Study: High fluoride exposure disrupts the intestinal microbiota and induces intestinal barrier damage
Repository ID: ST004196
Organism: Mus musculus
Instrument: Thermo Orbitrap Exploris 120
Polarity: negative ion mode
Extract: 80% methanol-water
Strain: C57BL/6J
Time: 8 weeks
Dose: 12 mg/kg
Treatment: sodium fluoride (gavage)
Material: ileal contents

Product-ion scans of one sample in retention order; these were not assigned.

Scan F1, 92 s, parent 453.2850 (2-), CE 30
{"mz_array": [95.7820, 217.8610, 233.1933, 263.8669, 373.1275, 407.2791, 543.7637],
 "intensity_array": [3, 5, 3, 4, 4, 100, 4]}

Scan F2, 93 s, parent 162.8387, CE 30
{"mz_array": [59.0137, 73.0294, 74.0328, 91.0551, 119.0503, 162.8387],
 "intensity_array": [1, 1, 1, 1, 1, 100]}

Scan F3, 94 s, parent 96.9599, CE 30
{"mz_array": [78.9589, 96.9599],
 "intensity_array": [4, 100]}

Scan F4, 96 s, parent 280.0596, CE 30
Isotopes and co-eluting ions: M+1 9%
{"mz_array": [112.8443, 125.0365, 128.0349, 160.0193, 163.8000, 164.0577],
 "intensity_array": [29, 31, 27, 31, 27, 100]}

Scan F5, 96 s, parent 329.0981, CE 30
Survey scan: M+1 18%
{"mz_array": [87.0086, 95.0550, 138.9070, 140.9479, 174.0790, 178.0730, 202.9406, 203.0143],
 "intensity_array": [100, 4, 9, 4, 5, 4, 7, 12]}

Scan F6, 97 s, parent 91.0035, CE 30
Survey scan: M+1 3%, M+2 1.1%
{"mz_array": [44.9981],
 "intensity_array": [100]}

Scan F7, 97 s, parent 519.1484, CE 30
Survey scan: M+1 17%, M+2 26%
{"mz_array": [77.9982, 128.0351, 259.0746, 277.0844, 385.7411, 447.4806],
 "intensity_array": [50, 100, 60, 51, 41, 49]}

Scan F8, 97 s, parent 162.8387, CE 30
{"mz_array": [44.9979, 85.0292, 91.0552, 119.0496, 162.8387],
 "intensity_array": [1, 1, 2, 1, 100]}

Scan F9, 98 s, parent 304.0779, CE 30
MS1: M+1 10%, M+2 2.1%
{"mz_array": [61.9882],
 "intensity_array": [100]}

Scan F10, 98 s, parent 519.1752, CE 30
{"mz_array": [90.0676, 128.0352, 148.0437, 277.0861, 418.3809],
 "intensity_array": [33, 100, 42, 56, 36]}

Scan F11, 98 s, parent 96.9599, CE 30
{"mz_array": [78.9590, 96.9599],
 "intensity_array": [5, 100]}

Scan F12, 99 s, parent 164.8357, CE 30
{"mz_array": [53.9350, 96.9599, 135.8873, 147.0441, 164.8358],
 "intensity_array": [2, 2, 2, 8, 100]}

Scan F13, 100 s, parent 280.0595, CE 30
{"mz_array": [89.0247, 128.0352, 164.0571],
 "intensity_array": [66, 63, 100]}

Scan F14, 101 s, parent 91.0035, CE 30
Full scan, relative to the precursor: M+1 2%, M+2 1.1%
{"mz_array": [44.9981],
 "intensity_array": [100]}

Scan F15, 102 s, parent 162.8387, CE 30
{"mz_array": [44.9981, 59.0136, 89.0246, 91.0550, 119.0501, 162.8387],
 "intensity_array": [1, 1, 1, 1, 1, 100]}

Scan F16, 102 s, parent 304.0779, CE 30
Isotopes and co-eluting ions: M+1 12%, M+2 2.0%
{"mz_array": [61.9882],
 "intensity_array": [100]}

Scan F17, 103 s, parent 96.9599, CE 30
{"mz_array": [78.9590, 96.9599],
 "intensity_array": [5, 100]}

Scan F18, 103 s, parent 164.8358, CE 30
{"mz_array": [40.9917, 45.0534, 52.0151, 79.9578, 96.9599, 147.0449, 164.8357],
 "intensity_array": [2, 1, 2, 2, 2, 7, 100]}

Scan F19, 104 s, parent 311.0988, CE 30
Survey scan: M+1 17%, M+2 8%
{"mz_array": [60.9644, 146.0157, 164.8368, 209.9930, 221.0096, 223.9509],
 "intensity_array": [67, 62, 100, 65, 89, 68]}

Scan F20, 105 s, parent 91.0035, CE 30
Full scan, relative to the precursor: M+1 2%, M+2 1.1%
{"mz_array": [44.9981],
 "intensity_array": [100]}

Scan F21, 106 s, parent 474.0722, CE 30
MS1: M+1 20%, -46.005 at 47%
{"mz_array": [115.8675, 145.9309, 174.0611, 218.9983, 221.0138, 265.0038, 338.0710, 458.0044],
 "intensity_array": [3, 9, 3, 37, 35, 100, 5, 4]}

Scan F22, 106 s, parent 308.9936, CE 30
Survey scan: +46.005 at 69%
{"mz_array": [59.0139, 89.0243, 101.0243, 101.9408, 119.0356, 127.9440, 145.9305, 164.0719, 171.9334, 217.9908, 219.0148, 220.0061, 238.0170, 263.9959, 282.0069],
 "intensity_array": [2, 4, 2, 25, 3, 5, 27, 3, 10, 4, 3, 100, 13, 44, 28]}

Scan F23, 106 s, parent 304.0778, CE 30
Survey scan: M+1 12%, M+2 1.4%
{"mz_array": [61.9882],
 "intensity_array": [100]}

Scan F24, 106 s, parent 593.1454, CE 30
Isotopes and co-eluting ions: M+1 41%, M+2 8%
{"mz_array": [111.9479, 138.8509, 149.0323, 175.0084, 218.9981, 221.0131, 237.0085, 265.0037, 271.1553, 323.0601, 338.0716, 367.0504, 382.0617, 384.0768, 384.1285, 385.0765, 463.7620, 497.7579],
 "intensity_array": [3, 2, 3, 4, 28, 21, 3, 84, 3, 7, 7, 8, 9, 100, 3, 5, 3, 3]}

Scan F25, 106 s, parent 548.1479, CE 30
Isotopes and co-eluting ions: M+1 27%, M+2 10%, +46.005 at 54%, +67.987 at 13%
{"mz_array": [147.0454, 164.0712, 198.9441, 217.9903, 218.9982, 220.0061, 220.0320, 236.0002, 245.0016, 267.0980, 284.1241, 291.0068, 291.0488, 292.0133, 301.1505, 309.0167, 323.0613, 324.0635, 366.0450, 367.0489, 367.1616, 383.0694, 384.0745, 384.1868, 385.0782, 401.0796, 428.2149, 504.2335],
 "intensity_array": [3, 46, 8, 6, 6, 52, 4, 4, 7, 11, 6, 100, 5, 8, 5, 79, 4, 5, 4, 3, 4, 34, 9, 29, 8, 62, 12, 4]}

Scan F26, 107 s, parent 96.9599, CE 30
{"mz_array": [78.9589, 96.9599],
 "intensity_array": [6, 100]}

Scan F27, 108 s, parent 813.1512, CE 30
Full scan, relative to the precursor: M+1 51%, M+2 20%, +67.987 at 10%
{"mz_array": [164.0716, 220.0068, 263.9957, 282.0069, 291.0064, 292.0108, 309.0173, 383.0688, 384.0638, 385.0850, 401.0793, 402.0827, 405.2633, 407.2766, 429.0757, 548.1472, 602.0620],
 "intensity_array": [4, 12, 15, 13, 33, 2, 23, 47, 3, 5, 100, 5, 3, 2, 13, 7, 3]}

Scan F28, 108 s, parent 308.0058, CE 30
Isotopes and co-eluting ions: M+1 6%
{"mz_array": [87.0088, 101.9410, 132.9177, 143.9389, 145.9308, 159.9081, 169.9382, 217.8629, 217.9897, 218.0111, 236.0238, 261.9736, 262.0020, 263.9709, 280.0143, 284.0331],
 "intensity_array": [6, 10, 5, 13, 14, 8, 10, 5, 4, 100, 10, 7, 45, 10, 27, 4]}

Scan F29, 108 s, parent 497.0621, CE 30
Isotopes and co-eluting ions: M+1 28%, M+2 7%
{"mz_array": [171.9335, 210.8759, 220.0056, 263.9960, 266.0108, 282.0059, 291.0071, 293.0322, 309.0182, 349.6748, 383.0714, 401.0792, 429.0751, 470.6858],
 "intensity_array": [8, 7, 51, 83, 15, 68, 51, 7, 31, 6, 44, 100, 8, 6]}

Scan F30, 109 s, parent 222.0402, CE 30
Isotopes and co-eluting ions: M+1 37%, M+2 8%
{"mz_array": [57.9757, 131.0779, 131.9089, 134.0611, 149.1052, 150.0559, 160.0401, 162.0193, 164.0725, 178.0506, 222.0411],
 "intensity_array": [5, 6, 5, 15, 5, 17, 100, 53, 11, 19, 19]}

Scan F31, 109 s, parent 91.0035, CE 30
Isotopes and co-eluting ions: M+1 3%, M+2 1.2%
{"mz_array": [44.9981],
 "intensity_array": [100]}

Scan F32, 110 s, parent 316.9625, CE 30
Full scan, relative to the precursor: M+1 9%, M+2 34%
{"mz_array": [57.9756, 61.9882, 74.9910, 75.0088, 103.9194, 107.9069, 123.9021, 136.9912, 141.0126, 142.9452, 144.9227, 149.0591, 151.0388, 153.8994, 168.0303, 219.0677, 253.9666, 271.0073, 272.0035, 289.0178, 290.0146, 316.9612],
 "intensity_array": [4, 22, 7, 8, 4, 100, 6, 13, 19, 3, 3, 3, 4, 9, 7, 3, 3, 8, 7, 7, 4, 4]}

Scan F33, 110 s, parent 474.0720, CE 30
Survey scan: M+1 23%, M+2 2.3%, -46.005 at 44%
{"mz_array": [88.9289, 108.1275, 145.9307, 218.9981, 221.0140, 265.0038, 338.0713, 380.3146],
 "intensity_array": [3, 3, 15, 36, 36, 100, 5, 3]}

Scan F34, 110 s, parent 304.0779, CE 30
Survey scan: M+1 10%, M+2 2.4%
{"mz_array": [61.9882],
 "intensity_array": [100]}

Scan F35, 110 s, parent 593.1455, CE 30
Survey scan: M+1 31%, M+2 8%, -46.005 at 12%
{"mz_array": [202.0067, 215.1482, 218.9984, 221.0136, 237.0087, 253.0024, 265.0036, 302.7253, 317.1387, 323.0588, 338.0719, 367.0498, 382.0594, 384.0762, 385.0746, 498.8666, 502.3893],
 "intensity_array": [3, 3, 34, 26, 4, 4, 87, 3, 4, 10, 13, 12, 11, 100, 6, 3, 4]}

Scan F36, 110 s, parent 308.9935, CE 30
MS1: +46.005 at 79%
{"mz_array": [101.9408, 127.9441, 145.9305, 164.0710, 171.9338, 217.9905, 219.0136, 220.0063, 238.0164, 263.0013, 263.9961, 281.0153, 282.0070],
 "intensity_array": [24, 4, 29, 3, 13, 3, 2, 100, 8, 2, 41, 2, 29]}

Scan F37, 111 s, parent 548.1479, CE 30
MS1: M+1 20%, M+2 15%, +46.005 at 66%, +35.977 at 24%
{"mz_array": [147.0460, 164.0711, 184.2083, 217.9914, 218.9995, 220.0065, 245.0018, 267.0979, 284.1239, 291.0067, 292.0149, 301.1524, 303.3723, 309.0167, 324.0640, 337.6875, 383.0680, 384.0741, 384.1871, 385.0778, 401.0788, 428.2142, 504.2286, 548.1421],
 "intensity_array": [5, 50, 4, 7, 8, 61, 7, 17, 6, 100, 13, 6, 5, 88, 6, 5, 37, 11, 36, 16, 69, 12, 8, 5]}

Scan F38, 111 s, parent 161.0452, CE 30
{"mz_array": [85.0293, 87.0085, 89.0241, 95.0134, 97.0291, 99.0448, 101.0241, 103.0398, 113.0241, 131.0346, 133.0504, 143.8647, 161.0451],
 "intensity_array": [37, 5, 24, 4, 5, 5, 27, 5, 26, 40, 11, 5, 100]}

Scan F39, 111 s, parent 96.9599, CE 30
{"mz_array": [78.9590, 96.9600],
 "intensity_array": [8, 100]}

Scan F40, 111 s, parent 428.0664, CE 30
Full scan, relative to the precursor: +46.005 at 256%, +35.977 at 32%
{"mz_array": [126.9366, 164.0722, 171.9343, 175.0091, 198.9445, 217.8600, 217.9892, 218.0126, 218.9979, 219.0238, 220.0061, 221.0139, 237.0081, 244.9992, 263.9955, 265.0036, 282.0060, 289.0087, 290.0138, 291.0066, 308.0244, 309.0169, 310.1043, 338.0719, 383.0690, 384.1498, 400.0888, 401.0795],
 "intensity_array": [5, 8, 4, 6, 4, 3, 7, 4, 100, 4, 52, 52, 14, 5, 11, 50, 6, 4, 4, 55, 4, 45, 5, 7, 16, 4, 6, 41]}

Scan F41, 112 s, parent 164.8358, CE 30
{"mz_array": [72.0090, 91.0552, 103.0551, 147.0449, 148.0482, 164.8358],
 "intensity_array": [32, 5, 4, 100, 11, 29]}

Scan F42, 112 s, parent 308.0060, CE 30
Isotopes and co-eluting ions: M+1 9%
{"mz_array": [87.0088, 101.9408, 124.1453, 125.9488, 143.9392, 145.9306, 166.0285, 169.9380, 173.8705, 215.9596, 215.9944, 217.8599, 217.9882, 218.0108, 220.0064, 236.0228, 261.9788, 262.0025, 279.9799, 280.0180],
 "intensity_array": [11, 21, 5, 7, 13, 28, 5, 11, 7, 5, 5, 17, 5, 100, 11, 6, 7, 49, 10, 24]}

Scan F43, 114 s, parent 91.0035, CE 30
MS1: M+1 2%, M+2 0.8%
{"mz_array": [44.9981],
 "intensity_array": [100]}

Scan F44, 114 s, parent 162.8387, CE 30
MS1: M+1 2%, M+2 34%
{"mz_array": [59.0137, 73.0293, 91.0550, 119.0503, 147.0450, 162.8386],
 "intensity_array": [1, 1, 2, 1, 1, 100]}

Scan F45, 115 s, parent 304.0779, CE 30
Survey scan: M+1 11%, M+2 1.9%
{"mz_array": [61.9882],
 "intensity_array": [100]}

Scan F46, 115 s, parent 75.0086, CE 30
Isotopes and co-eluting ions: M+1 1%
{"mz_array": [72.9929, 75.0086],
 "intensity_array": [1, 100]}

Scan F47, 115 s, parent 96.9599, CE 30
{"mz_array": [78.9590, 96.9600],
 "intensity_array": [7, 100]}

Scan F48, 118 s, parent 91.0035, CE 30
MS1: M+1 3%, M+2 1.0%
{"mz_array": [44.9981],
 "intensity_array": [100]}

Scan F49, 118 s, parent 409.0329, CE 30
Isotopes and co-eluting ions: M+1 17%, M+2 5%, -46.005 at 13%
{"mz_array": [183.9687, 194.2435, 218.8687, 290.0121, 363.0276, 377.0791],
 "intensity_array": [4, 4, 4, 6, 100, 4]}

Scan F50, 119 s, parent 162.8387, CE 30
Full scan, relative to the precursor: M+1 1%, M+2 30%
{"mz_array": [44.9981, 59.0137, 91.0551, 119.0500, 162.8386],
 "intensity_array": [1, 1, 1, 1, 100]}

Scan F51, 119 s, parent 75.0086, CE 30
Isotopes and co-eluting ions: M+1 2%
{"mz_array": [72.9930, 75.0086],
 "intensity_array": [1, 100]}
